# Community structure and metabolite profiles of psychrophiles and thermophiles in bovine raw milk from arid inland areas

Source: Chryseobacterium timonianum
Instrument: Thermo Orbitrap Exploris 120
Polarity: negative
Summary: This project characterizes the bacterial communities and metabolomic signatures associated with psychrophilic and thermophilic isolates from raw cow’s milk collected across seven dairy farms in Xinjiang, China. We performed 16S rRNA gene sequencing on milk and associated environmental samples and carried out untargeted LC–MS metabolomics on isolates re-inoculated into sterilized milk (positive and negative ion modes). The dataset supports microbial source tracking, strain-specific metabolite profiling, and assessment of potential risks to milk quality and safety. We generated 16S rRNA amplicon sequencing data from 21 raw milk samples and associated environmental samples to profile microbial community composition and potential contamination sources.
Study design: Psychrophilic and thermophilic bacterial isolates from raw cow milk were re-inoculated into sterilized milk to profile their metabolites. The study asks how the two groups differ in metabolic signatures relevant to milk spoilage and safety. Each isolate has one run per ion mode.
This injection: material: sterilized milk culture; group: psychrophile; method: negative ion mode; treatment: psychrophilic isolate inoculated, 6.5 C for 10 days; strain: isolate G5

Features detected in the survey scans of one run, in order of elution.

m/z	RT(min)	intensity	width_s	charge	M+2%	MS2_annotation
614.4465	7.05	2.7e5	3	-	-
452.2758	7.05	3.9e5	4	-	-
874.5806	7.05	3.5e5	12	1	-
613.3906	7.05	2.9e5	29	1	-
602.4470	7.05	2.0e6	3	1	-
455.2662	7.05	3.1e5	3	1	-
377.3049	7.05	2.8e5	21	-	-
717.4719	7.05	2.8e5	17	-	-
519.2556	7.05	1.9e5	3	-	-
529.2811	7.06	1.7e6	2	1	8
576.4304	7.06	8.1e5	2	1	-
447.0644	7.06	5.2e5	3	1	-
813.3375	7.06	1.9e5	14	-	-
574.4518	7.07	1.7e6	3	1	-
373.2597	7.07	3.6e5	2	-	-
604.4628	7.08	2.7e6	3	1	8
618.4781	7.08	7.7e6	3	1	10
369.2431	7.08	3.8e6	3	1	4	C24H33O3-
301.2177	7.08	4.7e5	2	-	-
886.7544	7.08	4.2e5	27	-	-
588.4308	7.08	3.9e5	2	-	-
493.0700	7.08	2.8e5	4	-	-
718.4038	7.08	2.2e5	3	-	-
719.4056	7.08	2.0e5	1	-	-
381.2074	7.09	2.1e5	9	-	-
591.4308	7.09	1.4e6	2	1	-
630.4780	7.09	6.6e5	2	1	-
377.2411	7.09	2.7e5	7	-	-
499.3431	7.10	3.1e5	2	-	-
586.4520	7.11	1.9e6	3	1	-
562.2250	7.11	2.2e5	29	-	-
573.4206	7.11	2.5e5	2	-	-
117.9288	7.12	6.4e6	5	-	-
873.5767	7.12	6.3e5	13	-	-
648.4912	7.12	2.1e5	2	-	-
527.1811	7.13	8.1e5	25	1	-
433.3356	7.14	7.3e5	2	1	-
685.4691	7.14	2.9e5	5	-	-
116.9287	7.14	5.4e7	6	-	-
423.3271	7.14	1.3e7	5	1	5	C29H43O2-
377.2976	7.14	2.2e5	6	-	-
459.3519	7.14	1.9e5	8	-	-
616.4625	7.15	3.6e6	3	1	-
695.4982	7.15	6.9e5	4	1	-
767.4280	7.15	5.0e5	5	-	-
117.9288	7.15	6.3e6	2	-	-
644.4938	7.15	6.5e5	4	1	-
712.4879	7.15	1.9e5	7	-	-
686.4728	7.15	1.9e5	5	-	-
299.2595	7.16	4.5e5	5	-	-
660.4901	7.16	3.4e5	3	1	-
722.5077	7.16	2.0e5	12	-	-
768.4306	7.16	2.9e5	5	-	-
339.2905	7.16	2.0e5	3	-	-
533.4251	7.17	2.8e6	2	1	-
591.4310	7.17	9.1e5	2	1	-
408.2182	7.17	4.9e5	15	-	-
239.2019	7.17	2.4e5	6	-	-
277.2175	7.18	1.6e6	3	1	-
295.2646	7.18	4.5e5	5	-	-
887.7575	7.18	2.5e5	30	-	-
117.9288	7.18	6.9e6	3	-	-
609.4931	7.18	4.8e5	3	1	-
116.9234	7.18	4.7e5	9	-	-
327.2908	7.18	2.0e5	10	-	-
447.0642	7.19	2.4e5	2	-	-
493.0698	7.19	2.3e5	2	-	-
597.1334	7.19	1.9e5	24	-	-
924.5994	7.19	2.2e5	12	-	-
943.7844	7.19	1.9e5	13	-	-
373.2598	7.20	1.9e5	3	-	-
325.2176	7.21	2.0e6	3	1	-	C22H29O2-
600.4678	7.21	1.1e6	3	1	11
701.5131	7.21	2.4e5	8	-	-
913.7143	7.21	2.2e5	19	-	-
118.9270	7.22	1.7e6	13	-	-
116.9340	7.22	3.8e5	7	-	-
519.1763	7.22	3.2e5	51	-	-
118.9270	7.23	1.8e6	2	-	-
630.4786	7.23	5.9e5	3	1	-
674.5096	7.23	5.0e5	2	-	-
923.5963	7.23	3.4e5	11	-	-
573.4201	7.24	5.0e5	3	-	-
588.4677	7.24	4.0e5	4	-	-
339.2331	7.24	2.1e5	2	-	-
585.2987	7.24	1.9e5	7	-	-
409.2211	7.24	1.9e5	11	-	-
239.0599	7.25	2.0e7	3	-	-
165.0410	7.25	3.5e6	3	1	7
240.0591	7.25	2.8e6	3	1	6
507.1223	7.25	2.4e6	3	1	29
241.0567	7.25	2.2e6	3	-	-
225.0255	7.25	6.8e5	3	-	-
149.0097	7.25	3.2e5	3	-	-
742.6204	7.25	2.1e5	18	1	-
223.0286	7.25	6.8e6	3	-	-
497.0936	7.25	1.2e6	3	1	57
224.0275	7.25	8.8e5	3	-	-
574.4237	7.25	1.9e5	2	-	-
618.4784	7.26	9.3e5	3	1	-
575.4360	7.26	5.8e5	3	1	-
684.5243	7.26	2.1e5	2	-	-
700.6391	7.26	1.9e5	14	-	-
116.9343	7.27	4.2e5	5	-	-
166.0406	7.27	3.5e5	3	-	-
351.2031	7.27	4.3e6	2	1	6
118.9270	7.27	1.9e6	4	-	-
116.9232	7.27	4.8e5	4	-	-
614.5020	7.27	3.1e5	9	-	-
533.1199	7.27	1.9e5	12	-	-
363.2031	7.28	7.6e6	2	1	6
317.1977	7.28	1.6e6	3	1	-
305.1977	7.28	1.6e6	2	1	7
341.1742	7.28	3.3e5	2	-	-
907.7019	7.28	1.9e5	20	-	-
355.2280	7.28	9.9e5	2	1	-	C23H31O3-
401.2337	7.28	5.6e5	2	-	-
587.4363	7.28	3.3e5	2	-	-
377.2976	7.28	2.1e5	2	-	-
353.1743	7.28	6.0e5	3	-	-
658.1592	7.28	3.2e5	5	1	-
297.0475	7.28	2.7e5	5	-	-
658.5096	7.28	2.5e5	4	-	-
903.5264	7.28	2.2e5	36	-	-
355.1713	7.28	2.1e5	3	-	-
116.9335	7.29	4.8e5	10	-	-
313.0788	7.30	2.3e6	5	1	14
655.1605	7.30	1.9e6	5	1	38
564.3451	7.30	1.9e6	2	1	-
686.4302	7.30	3.8e5	13	-	-
297.2438	7.30	3.8e5	3	-	-
377.2411	7.30	2.8e5	9	-	-
647.1293	7.30	2.3e5	3	-	-
847.4444	7.30	2.3e5	29	1	-
791.4994	7.30	2.2e5	2	-	-
615.5046	7.30	2.0e5	9	-	-
508.3503	7.30	1.9e5	7	-	-
299.2595	7.30	3.4e5	7	-	-
485.3278	7.31	2.2e5	5	-	-
227.2018	7.31	2.1e6	3	1	-
559.4772	7.31	1.9e6	3	1	10
751.5415	7.31	3.4e5	2	1	-
519.4097	7.32	1.8e6	3	1	-
673.5630	7.32	3.5e5	3	-	-
323.1900	7.32	3.0e5	3	-	-
642.4778	7.32	2.9e5	3	-	-
409.2273	7.32	3.1e5	2	-	-
668.4213	7.34	4.9e5	9	-	-
884.6020	7.34	1.9e5	21	-	-
118.9270	7.35	2.0e6	4	-	-
781.4430	7.35	2.4e5	3	-	-
632.4940	7.36	5.2e5	3	1	-
669.4221	7.36	2.4e5	9	-	-
817.5154	7.36	2.3e5	4	1	-
596.4907	7.36	5.8e5	10	1	-
602.4828	7.36	4.3e5	3	1	-
612.4314	7.36	2.3e5	2	-	-
377.2414	7.36	2.2e5	6	-	-
815.5549	7.36	2.2e5	3	-	-
545.4251	7.38	4.4e5	2	1	-
377.3050	7.38	2.4e5	2	-	-
655.4224	7.39	4.1e5	2	1	-
467.2146	7.39	2.0e5	3	-	-
118.9270	7.40	2.3e6	2	-	-
575.4359	7.40	1.2e6	2	1	-
459.3274	7.40	2.4e5	5	-	-
681.2973	7.40	6.0e6	2	1	9
753.2275	7.40	2.1e6	3	1	16
461.3671	7.40	1.2e6	3	1	-
587.4362	7.40	6.1e5	3	1	-
671.2686	7.40	5.2e5	3	1	34
605.4072	7.40	2.7e5	6	-	-
865.5905	7.40	2.4e5	3	1	-
683.5042	7.41	2.9e5	4	-	-
698.2873	7.41	2.8e5	2	-	-
983.5948	7.41	2.2e5	6	-	-
307.2281	7.42	1.9e5	4	-	-
134.8948	7.42	5.5e6	11	-	-
633.4384	7.42	2.2e5	6	-	-
730.9713	7.42	2.1e5	11	-	-
117.9288	7.43	8.9e6	14	-	-
662.1418	7.43	2.1e5	4	-	-
318.7784	7.43	2.0e5	12	-	-
779.5591	7.43	3.1e5	4	-	-
571.1112	7.43	2.0e5	2	-	-
116.9233	7.44	5.8e5	13	-	-
339.2329	7.44	1.4e8	3	1	3
163.1129	7.44	6.6e5	3	-	-
163.1081	7.44	2.3e5	2	-	-
889.5170	7.44	2.2e5	2	-	-
906.8507	7.44	2.2e5	2	-	-
777.5565	7.45	1.2e6	4	1	-
579.0344	7.45	2.0e5	10	-	-
253.2175	7.45	2.2e7	3	1	2
585.4929	7.45	6.8e6	4	1	11
507.4425	7.45	6.9e5	2	1	-
463.2923	7.45	5.4e5	4	1	-
966.7624	7.45	5.3e5	3	-	-
299.2231	7.45	4.4e5	2	-	-
353.1423	7.45	3.7e5	2	-	-
936.8599	7.45	3.0e5	4	-	-
891.6423	7.45	2.4e5	3	1	-
349.2053	7.46	1.8e6	3	1	-
699.5792	7.46	1.0e6	3	1	20
118.9328	7.46	7.8e5	24	-	-
735.5142	7.46	2.2e5	4	-	-
837.5194	7.46	1.9e5	2	-	-
657.5334	7.46	1.9e5	2	-	-
